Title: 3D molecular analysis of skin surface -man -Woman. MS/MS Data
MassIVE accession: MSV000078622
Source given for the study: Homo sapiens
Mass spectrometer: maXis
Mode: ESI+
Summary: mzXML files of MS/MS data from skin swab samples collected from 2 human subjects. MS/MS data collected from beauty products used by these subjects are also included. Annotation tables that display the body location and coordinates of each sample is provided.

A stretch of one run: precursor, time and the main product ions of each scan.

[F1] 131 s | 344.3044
92.1082 (22), 148.9746 (23), 153.0568 (50), 185.0805 (100), 201.1264 (20), 224.9844 (22), 305.3408 (21), 319.0048 (21), 327.2060 (31), 329.2929 (21)

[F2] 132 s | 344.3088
110.0378 (20), 125.0601 (23), 151.0976 (20), 153.0753 (23), 169.1298 (21), 185.0813 (100), 186.1178 (22), 324.1790 (26), 327.1975 (31), 328.2054 (36)

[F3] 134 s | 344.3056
111.0420 (32), 177.1115 (30), 185.0815 (100), 199.0636 (31), 211.0231 (29), 278.0801 (39), 279.1030 (30), 297.2012 (38), 303.0715 (36), 327.2063 (34)

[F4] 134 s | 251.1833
97.9892 (68), 98.9903 (100), 126.0496 (68), 191.9501 (91), 199.0159 (74), 202.0561 (66), 214.9869 (71), 224.0635 (94), 231.1082 (82), 232.0772 (66)

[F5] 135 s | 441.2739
124.0803 (65), 230.1109 (100), 308.9676 (62), 324.9674 (52), 341.0294 (60), 354.1047 (58), 364.8751 (77), 399.1913 (79), 425.3308 (83), 434.0125 (75)

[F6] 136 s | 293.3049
142.1228 (33), 158.0283 (23), 160.1317 (100), 206.1093 (25), 248.0847 (25), 269.9644 (26), 273.2093 (39), 282.6910 (24), 291.0927 (23), 291.1538 (24)

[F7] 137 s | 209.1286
99.0397 (50), 139.9809 (53), 164.0016 (50), 170.9796 (100), 178.1190 (79), 183.0709 (44), 185.0198 (60), 185.1064 (18), 207.1474 (58), 207.1732 (60)

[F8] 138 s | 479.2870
131.0118 (50), 139.0689 (43), 167.0674 (47), 185.0814 (100), 186.0931 (41), 227.0844 (97), 251.0833 (51), 282.1057 (46), 298.0658 (42), 304.9271 (41)

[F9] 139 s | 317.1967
129.1194 (27), 184.0702 (27), 194.0645 (25), 209.0788 (100), 227.0919 (87), 228.1170 (26), 251.0970 (34), 281.1017 (75), 282.0951 (27), 315.2289 (62)

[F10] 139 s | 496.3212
139.0408 (100), 154.0590 (71), 183.8579 (72), 185.0813 (78), 191.0302 (69), 194.0522 (74), 227.0861 (78), 330.1348 (68), 364.9509 (66), 429.5099 (69)

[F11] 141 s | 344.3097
137.0630 (22), 215.1091 (20), 271.8604 (20), 277.0554 (21), 289.1200 (19), 301.0791 (19), 304.0799 (21), 318.0459 (21), 322.2540 (26), 327.2024 (100)

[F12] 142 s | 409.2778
130.9959 (78), 161.0667 (100), 227.1234 (89), 245.0134 (85), 279.1558 (98), 327.1876 (82), 365.1561 (91), 372.6541 (84), 373.0921 (73), 384.2896 (76)

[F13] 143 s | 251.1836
163.9608 (82), 169.0830 (88), 176.0378 (67), 182.1191 (90), 191.8836 (77), 204.9908 (92), 211.9863 (72), 213.0799 (79), 234.0360 (100), 236.1043 (87)

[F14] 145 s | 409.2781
133.0305 (79), 269.1180 (58), 304.0971 (100), 337.1598 (56), 363.0450 (92), 373.1188 (56), 389.3101 (64), 391.1378 (58), 404.0715 (68), 406.9523 (62)

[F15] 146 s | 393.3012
139.1368 (92), 167.0348 (77), 182.1699 (75), 271.1946 (81), 290.0644 (97), 326.9930 (84), 337.0829 (73), 349.7407 (87), 353.1948 (87), 388.1997 (100)

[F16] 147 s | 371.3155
133.0809 (85), 166.0924 (63), 181.0893 (75), 222.1134 (72), 233.0901 (72), 242.1315 (73), 281.0804 (73), 289.1502 (63), 328.0625 (65), 369.1837 (100)

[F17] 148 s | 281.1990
139.0430 (62), 177.1641 (46), 181.1509 (46), 187.9814 (54), 219.0784 (52), 225.1036 (46), 241.0367 (55), 243.0364 (50), 265.2477 (50), 279.1232 (100)

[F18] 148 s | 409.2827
133.0672 (75), 259.2129 (70), 268.0810 (73), 301.7525 (70), 318.1025 (65), 323.2299 (75), 331.1294 (62), 346.0074 (100), 368.2115 (52), 407.1971 (58)

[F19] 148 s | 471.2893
173.0698 (64), 207.1415 (70), 314.1050 (64), 347.9903 (60), 403.0322 (79), 404.2194 (74), 408.7726 (77), 409.4608 (58), 432.2437 (62), 469.1684 (100)

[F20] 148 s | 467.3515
152.0649 (69), 209.0818 (62), 227.0272 (100), 262.9487 (81), 280.9670 (59), 334.1523 (64), 357.1848 (60), 380.0379 (64), 393.0565 (64), 400.0299 (62)

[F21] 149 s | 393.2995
149.0268 (100), 185.1335 (35), 298.8977 (32), 311.1571 (32), 319.0083 (36), 329.1809 (59), 329.2062 (33), 332.1188 (36), 343.0788 (44), 377.1925 (33)

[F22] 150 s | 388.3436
133.0825 (21), 149.0232 (26), 175.1098 (24), 207.1376 (18), 225.1456 (22), 326.9825 (22), 327.2020 (20), 360.2036 (26), 371.2244 (100), 372.2315 (20)

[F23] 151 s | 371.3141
115.9551 (100), 133.0838 (87), 208.1710 (76), 245.3000 (89), 258.1218 (87), 278.9564 (76), 317.0284 (76), 335.0042 (87), 339.1761 (81), 343.7425 (80)

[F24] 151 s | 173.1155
97.0067 (59), 97.0204 (77), 117.1322 (59), 130.0185 (85), 132.0067 (46), 134.9583 (57), 144.0424 (84), 146.8307 (59), 153.0874 (80), 158.0107 (100)

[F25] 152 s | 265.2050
112.0779 (38), 133.0168 (49), 139.9973 (37), 175.0677 (39), 177.0107 (43), 193.0844 (100), 207.0958 (36), 210.0527 (38), 221.9386 (38), 263.0973 (35)

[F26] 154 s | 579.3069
133.0948 (67), 166.9810 (95), 312.0879 (77), 394.6561 (100), 473.5529 (85), 473.9166 (74), 475.1476 (75), 485.1010 (93), 518.1776 (77), 577.1760 (82)

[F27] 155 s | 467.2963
187.1450 (83), 206.9985 (80), 225.1038 (83), 290.9940 (78), 292.9523 (83), 302.3060 (93), 345.1790 (96), 356.0466 (94), 403.1004 (100), 410.1781 (93)

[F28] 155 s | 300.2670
115.0506 (54), 163.1110 (54), 185.1551 (55), 193.1364 (100), 202.1067 (70), 203.0696 (63), 257.2468 (67), 284.1826 (70), 287.0802 (58), 294.1489 (67)

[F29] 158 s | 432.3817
177.0186 (23), 177.1105 (19), 186.0741 (19), 221.1657 (19), 225.1187 (23), 405.9738 (25), 415.2516 (100), 416.1841 (19), 416.2498 (25), 430.2347 (19)

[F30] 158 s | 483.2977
137.0606 (89), 226.8146 (77), 265.1701 (77), 296.3027 (95), 313.1046 (82), 317.1169 (86), 338.1252 (93), 370.7591 (100), 407.9165 (82), 477.2838 (93)

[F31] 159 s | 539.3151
119.0436 (54), 175.0341 (54), 215.1383 (56), 219.0227 (58), 351.1453 (53), 469.2371 (56), 480.4799 (61), 498.4882 (100), 508.0449 (59), 537.3422 (58)

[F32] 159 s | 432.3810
133.0833 (53), 182.9498 (50), 221.1450 (57), 368.0477 (47), 381.0591 (57), 386.2186 (43), 405.2085 (47), 415.2558 (100), 418.8920 (45), 426.7021 (56)

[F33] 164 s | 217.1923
120.0901 (83), 150.0183 (100), 166.0080 (53), 169.0624 (52), 171.8497 (24), 174.0714 (79), 174.9914 (36), 177.0875 (45)

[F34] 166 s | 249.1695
143.0912 (72), 144.0601 (58), 187.0772 (56), 189.0524 (51), 189.0891 (70), 190.1017 (56), 203.0682 (74), 218.2518 (52), 229.9327 (56), 231.1018 (100)

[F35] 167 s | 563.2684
171.1123 (81), 299.1488 (69), 324.2859 (70), 385.1716 (63), 414.9955 (66), 439.1799 (78), 452.6669 (100), 476.0326 (84), 500.5426 (78), 516.1630 (64)

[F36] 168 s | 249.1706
105.0691 (100), 144.0567 (88), 157.0616 (44), 167.1069 (100), 175.0570 (67), 189.0442 (63), 201.0585 (79), 221.1152 (58), 232.0373 (81), 232.0737 (90)

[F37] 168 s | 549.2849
181.0572 (95), 188.0797 (71), 247.0919 (69), 325.0674 (75), 371.1612 (100), 380.8219 (71), 502.0615 (68), 526.5073 (76), 526.9862 (68), 546.0526 (69)

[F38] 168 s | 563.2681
296.9777 (63), 300.0200 (69), 312.1475 (64), 324.1963 (72), 405.1521 (66), 440.9119 (72), 452.2012 (69), 490.0962 (82), 543.3082 (63), 561.1598 (100)

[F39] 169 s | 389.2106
149.0220 (90), 218.8900 (94), 238.0957 (84), 242.1656 (90), 290.0544 (94), 313.0727 (88), 328.9512 (100), 329.1916 (84), 347.1187 (86), 387.2439 (84)

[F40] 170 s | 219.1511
128.0611 (29), 174.0765 (31), 175.0307 (33), 176.9285 (29), 199.9928 (33), 201.0924 (35), 202.8853 (29), 203.1206 (36), 204.1058 (31), 217.1019 (100)

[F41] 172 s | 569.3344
110.0690 (79), 182.1084 (68), 212.9115 (68), 239.9353 (73), 483.0215 (77), 509.0858 (80), 516.2987 (100), 524.2683 (68), 547.0251 (77), 556.2454 (98)

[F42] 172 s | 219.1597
103.0092 (16), 112.9876 (25), 125.0128 (21), 127.0544 (25), 151.1463 (15), 174.0661 (17), 189.0908 (41), 193.1148 (19), 201.0784 (24), 217.1060 (100)

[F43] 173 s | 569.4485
218.0519 (75), 251.1369 (75), 255.0938 (75), 331.0680 (100), 391.1300 (74), 403.0763 (82), 403.1961 (79), 491.1055 (93), 496.7924 (76), 566.2004 (78)

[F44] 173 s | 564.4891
181.0439 (29), 221.1429 (27), 316.1679 (33), 330.0189 (35), 374.1265 (27), 415.2468 (28), 444.5376 (37), 505.1215 (33), 547.3267 (100), 548.3263 (39)

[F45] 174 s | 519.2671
105.9848 (65), 218.0842 (72), 251.1463 (65), 325.0890 (68), 339.0184 (74), 355.1160 (66), 376.1498 (94), 477.6663 (100), 481.9899 (75), 499.5014 (85)

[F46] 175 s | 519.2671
161.0565 (87), 181.0493 (89), 185.9492 (77), 194.0755 (66), 261.1065 (75), 300.9997 (91), 352.0481 (84), 381.0395 (100), 422.0171 (87), 517.2440 (71)

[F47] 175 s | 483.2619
123.0428 (37), 130.0706 (24), 181.0503 (100), 182.0484 (30), 231.0649 (65), 283.1425 (24), 343.1102 (33), 365.0382 (27), 396.1238 (26), 459.2140 (25)

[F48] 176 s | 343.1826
115.0420 (26), 121.0273 (20), 142.9984 (25), 153.0579 (19), 181.0118 (22), 181.0494 (100), 181.0895 (25), 199.0560 (20), 307.1653 (24), 325.0851 (31)

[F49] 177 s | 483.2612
125.0595 (39), 181.0511 (100), 182.0573 (29), 199.0759 (41), 241.0616 (31), 293.1396 (29), 343.0952 (54), 402.0584 (31), 443.1544 (34), 444.1602 (33)

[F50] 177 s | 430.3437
97.9890 (31), 150.1011 (31), 185.9873 (31), 216.1217 (100), 251.1401 (41), 262.0849 (36), 289.8546 (33), 323.2227 (31), 358.0430 (31), 399.3381 (36)

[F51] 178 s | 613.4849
168.0858 (90), 172.0689 (82), 267.1047 (96), 368.1049 (100), 391.9609 (80), 405.1323 (94), 432.0413 (92), 519.1963 (88), 539.4243 (82), 581.1887 (86)

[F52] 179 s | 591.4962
177.1113 (75), 181.0439 (88), 301.1896 (82), 336.2107 (94), 355.2173 (77), 396.1397 (74), 415.2389 (78), 441.7105 (74), 501.1661 (100), 569.0497 (74)

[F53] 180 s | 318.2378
155.0707 (79), 188.1016 (100), 236.9061 (72), 242.9095 (77), 280.0308 (93), 298.1551 (79), 307.6781 (80), 315.2135 (72), 315.6588 (71), 316.1574 (71)

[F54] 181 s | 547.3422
143.0864 (72), 147.0791 (80), 153.0161 (90), 418.1104 (72), 449.3500 (88), 450.1095 (77), 464.1864 (100), 470.9541 (77), 510.4965 (75), 544.6823 (73)

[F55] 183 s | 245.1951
97.0439 (33), 133.0122 (41), 133.9340 (37), 135.0739 (33), 137.9052 (34), 171.1014 (100), 187.0062 (32), 189.1123 (42), 227.1233 (67), 228.0809 (34)

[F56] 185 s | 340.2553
165.0633 (82), 234.0177 (87), 247.0889 (80), 285.1046 (89), 292.0675 (78), 302.1469 (78), 305.0973 (100), 323.1797 (76), 329.6844 (95), 338.1592 (80)

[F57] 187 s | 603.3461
191.0743 (84), 205.0839 (82), 265.0537 (100), 265.1574 (67), 266.1075 (68), 384.1495 (68), 425.1170 (66), 501.0417 (64), 519.6910 (70), 524.5603 (64)

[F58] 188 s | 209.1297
118.0882 (56), 119.0480 (49), 150.0622 (62), 153.0629 (49), 175.0743 (49), 177.0558 (100), 179.0417 (63), 181.0869 (55), 187.1125 (53), 191.0715 (51)

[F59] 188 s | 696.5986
211.1703 (67), 231.1383 (61), 263.1943 (68), 270.0168 (63), 277.1384 (100), 309.1879 (72), 389.1457 (69), 554.0237 (69), 605.0585 (90), 649.8838 (61)

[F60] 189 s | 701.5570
125.0751 (73), 181.0708 (80), 190.9917 (100), 205.0451 (79), 221.0947 (67), 291.1163 (82), 328.1530 (70), 341.1468 (68), 401.1255 (71), 649.1685 (83)

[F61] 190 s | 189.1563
97.1022 (10), 107.0851 (36), 113.9647 (8), 125.0988 (50), 126.0963 (16), 127.0499 (9), 147.0163 (13), 167.9839 (11), 171.1000 (100), 172.1015 (27)

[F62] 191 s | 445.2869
158.9675 (84), 195.1246 (81), 218.0724 (63), 265.1344 (70), 316.1315 (100), 353.0231 (67), 364.0580 (70), 400.0460 (65), 443.1362 (79), 443.1877 (62)

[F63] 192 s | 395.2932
140.0466 (66), 176.0113 (100), 183.0573 (89), 199.9963 (82), 253.9002 (100), 271.0571 (75), 375.0969 (68), 380.2358 (89), 388.0665 (91), 393.1867 (93)

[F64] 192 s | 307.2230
123.0428 (91), 175.1492 (68), 228.0898 (100), 232.7956 (84), 237.8593 (81), 245.0320 (75), 259.0784 (72), 287.0226 (70), 287.2115 (95), 305.1402 (91)

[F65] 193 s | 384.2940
127.0768 (72), 221.1330 (100), 236.0920 (67), 257.0392 (60), 287.1714 (61), 310.9920 (59), 347.0742 (61), 373.7106 (61), 377.7259 (75), 381.7155 (70)

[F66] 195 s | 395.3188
88.1137 (70), 182.0573 (65), 188.1016 (65), 210.1151 (100), 243.1452 (64), 256.0704 (66), 351.1937 (71), 362.2172 (65), 392.0278 (75), 392.7473 (97)

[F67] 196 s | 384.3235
155.1036 (40), 177.1113 (100), 199.1239 (38), 221.1345 (37), 239.1378 (37), 265.1605 (39), 295.0642 (47), 318.1773 (38), 359.0302 (37), 382.2219 (61)

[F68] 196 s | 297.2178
107.0521 (83), 133.0659 (100), 153.1588 (61), 163.1440 (62), 204.1002 (76), 215.0800 (61), 219.1493 (76), 232.0951 (75), 252.1344 (68), 257.2518 (100)

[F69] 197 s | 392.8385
107.0506 (67), 149.0232 (67), 155.0930 (77), 168.0033 (74), 177.1219 (78), 243.1452 (81), 254.1510 (75), 335.7768 (99), 355.2062 (68), 366.0921 (100)

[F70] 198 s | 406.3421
177.1097 (100), 199.1222 (56), 211.0487 (38), 221.1386 (62), 223.0694 (34), 232.1344 (49), 251.9258 (35), 264.0049 (39), 335.0114 (35), 395.7279 (38)

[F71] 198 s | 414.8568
133.0870 (100), 177.1070 (86), 237.1603 (58), 243.1460 (55), 276.1619 (59), 320.1002 (55), 406.2554 (63), 406.7514 (77), 413.2177 (57), 413.2451 (70)

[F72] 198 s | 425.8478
122.0626 (28), 240.1049 (28), 305.1411 (29), 373.2266 (33), 407.3098 (30), 408.4390 (29), 414.7514 (68), 417.2374 (100), 417.7395 (67), 418.2446 (32)

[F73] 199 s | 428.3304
166.0934 (44), 188.0987 (47), 223.0752 (42), 253.1398 (49), 258.0672 (50), 262.0943 (42), 399.6757 (47), 417.2384 (89), 425.7491 (100), 426.7469 (52)

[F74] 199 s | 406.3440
133.0855 (100), 217.1096 (68), 221.1438 (60), 222.0452 (53), 228.1288 (60), 267.0882 (57), 273.1017 (59), 384.2323 (56), 385.1440 (57), 404.3153 (56)

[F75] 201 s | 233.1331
171.0757 (100), 176.9655 (75), 186.9026 (62), 189.0961 (96), 193.9977 (70), 202.1009 (77), 204.1142 (73), 207.0555 (64), 211.9803 (62), 231.1228 (73)

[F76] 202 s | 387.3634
139.9971 (9), 165.0606 (11), 177.1137 (10), 205.1316 (100), 206.1298 (24), 231.1188 (9), 257.2496 (10), 277.0650 (10), 312.1192 (10), 385.1634 (11)

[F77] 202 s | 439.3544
81.0571 (52), 131.0686 (45), 133.0878 (48), 155.1002 (51), 232.1251 (45), 233.0771 (69), 263.0551 (45), 273.1214 (50), 276.1507 (100), 437.2498 (86)

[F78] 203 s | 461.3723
124.0822 (53), 166.0860 (56), 210.1100 (56), 283.1623 (49), 293.2039 (49), 332.9964 (49), 342.1887 (48), 417.2274 (51), 450.2740 (100), 459.2859 (62)

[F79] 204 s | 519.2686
147.0499 (100), 199.1163 (77), 199.2399 (90), 281.0835 (73), 336.8453 (87), 339.1609 (76), 349.1045 (84), 409.4846 (82), 448.0974 (74), 507.4791 (89)

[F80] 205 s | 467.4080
144.0733 (59), 276.1483 (48), 332.1764 (46), 360.0558 (48), 383.6926 (72), 394.0233 (49), 420.1425 (54), 458.7830 (100), 461.7599 (51), 465.2396 (48)

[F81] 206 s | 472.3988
133.0892 (60), 179.0760 (55), 221.1356 (100), 243.1480 (57), 254.0586 (55), 267.1727 (64), 414.1768 (65), 430.2437 (61), 462.7679 (61), 470.2779 (58)

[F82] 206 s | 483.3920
133.0843 (68), 166.0872 (82), 254.1427 (80), 297.1661 (44), 404.1353 (45), 430.7644 (47), 439.2554 (43), 480.5403 (43), 480.8004 (82), 481.2911 (100)

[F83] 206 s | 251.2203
166.0462 (70), 170.0078 (63), 180.0786 (58), 186.0983 (84), 208.1363 (100), 219.0813 (98), 219.1048 (65), 247.7306 (75), 249.1079 (68), 249.1415 (81)

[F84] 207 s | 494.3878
232.0099 (26), 232.1221 (39), 430.1529 (32), 453.1451 (27), 457.3012 (27), 465.8507 (27), 483.2772 (63), 483.7796 (45), 491.7883 (100), 492.2862 (35)

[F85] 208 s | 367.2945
165.0964 (96), 223.2535 (93), 231.0320 (93), 251.1317 (89), 252.0804 (96), 253.2443 (84), 305.1805 (100), 307.1929 (82), 335.1787 (87), 349.1995 (98)

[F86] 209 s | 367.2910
167.0398 (51), 219.0605 (56), 221.1534 (53), 224.1253 (47), 251.1207 (41), 298.0756 (66), 313.1779 (100), 320.0641 (89), 365.1432 (54), 365.2277 (67)

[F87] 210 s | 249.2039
121.0139 (79), 147.1199 (87), 173.2058 (100), 175.0621 (57), 197.0468 (64), 210.0495 (98), 217.1329 (94), 219.1077 (87), 246.0325 (70), 247.0823 (64)

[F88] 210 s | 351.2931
217.0479 (36), 232.9411 (50), 235.0929 (100), 236.1070 (37), 258.9948 (38), 286.9482 (42), 293.1340 (37), 313.8791 (40), 332.1183 (40), 333.0762 (39)

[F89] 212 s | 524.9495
137.0535 (65), 159.1029 (63), 211.0977 (65), 221.1375 (70), 287.0872 (63), 333.9595 (66), 343.1074 (100), 373.0803 (63), 464.2760 (69), 477.6573 (64)

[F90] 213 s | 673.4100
153.0421 (31), 166.0308 (34), 181.0498 (100), 199.0580 (30), 209.8650 (32), 313.0928 (56), 331.1532 (62), 331.1852 (31), 343.0962 (38), 433.1996 (30)

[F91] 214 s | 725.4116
148.9064 (88), 151.0409 (77), 244.9664 (96), 349.1938 (82), 380.9731 (71), 536.1245 (82), 565.1683 (71), 582.5415 (75), 632.1503 (88), 684.6691 (100)

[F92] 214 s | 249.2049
134.9674 (100), 142.0742 (87), 158.9624 (82), 159.9624 (95), 180.9688 (85), 189.0742 (92), 204.0801 (90), 207.0956 (90), 216.0350 (92), 230.1467 (77)

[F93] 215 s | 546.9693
211.1440 (75), 228.1107 (70), 274.1912 (83), 287.0664 (78), 305.3056 (72), 335.1787 (73), 363.2344 (77), 422.9533 (83), 527.0003 (91), 544.8906 (100)

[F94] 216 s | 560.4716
133.0858 (100), 287.1743 (67), 331.2094 (75), 353.7261 (66), 449.2694 (66), 516.6103 (65), 516.8138 (65), 549.3246 (92), 557.8334 (84), 558.3366 (78)

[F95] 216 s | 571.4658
133.0865 (60), 206.0490 (60), 210.1131 (67), 252.1657 (66), 298.1652 (75), 435.2438 (61), 479.0804 (66), 523.3981 (68), 568.8546 (100), 569.3511 (61)

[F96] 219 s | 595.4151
107.0497 (42), 187.1158 (39), 277.0864 (43), 283.1633 (58), 307.1692 (100), 349.1798 (75), 361.1808 (37), 362.1843 (32), 379.1878 (30), 409.2066 (41)

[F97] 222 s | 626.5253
102.0702 (64), 265.1633 (77), 307.0499 (58), 371.2032 (59), 399.1348 (50), 432.4835 (51), 529.3232 (57), 623.8682 (68), 624.3698 (77), 624.8638 (100)

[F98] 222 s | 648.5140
229.1185 (31), 441.1452 (29), 551.2956 (32), 594.1874 (42), 604.5778 (32), 613.3668 (33), 613.6330 (31), 645.8867 (82), 646.3877 (100), 646.6302 (54)

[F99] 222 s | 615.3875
133.0878 (73), 148.0506 (78), 191.1124 (94), 263.9012 (75), 298.1582 (76), 441.1470 (100), 482.1249 (75), 531.1788 (76), 535.1161 (76), 573.1955 (83)

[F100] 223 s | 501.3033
251.1020 (11), 253.1461 (9), 274.0067 (9), 318.7877 (9), 324.2212 (9), 427.1703 (11), 441.1515 (100), 442.1540 (16), 454.6542 (12), 468.0004 (10)
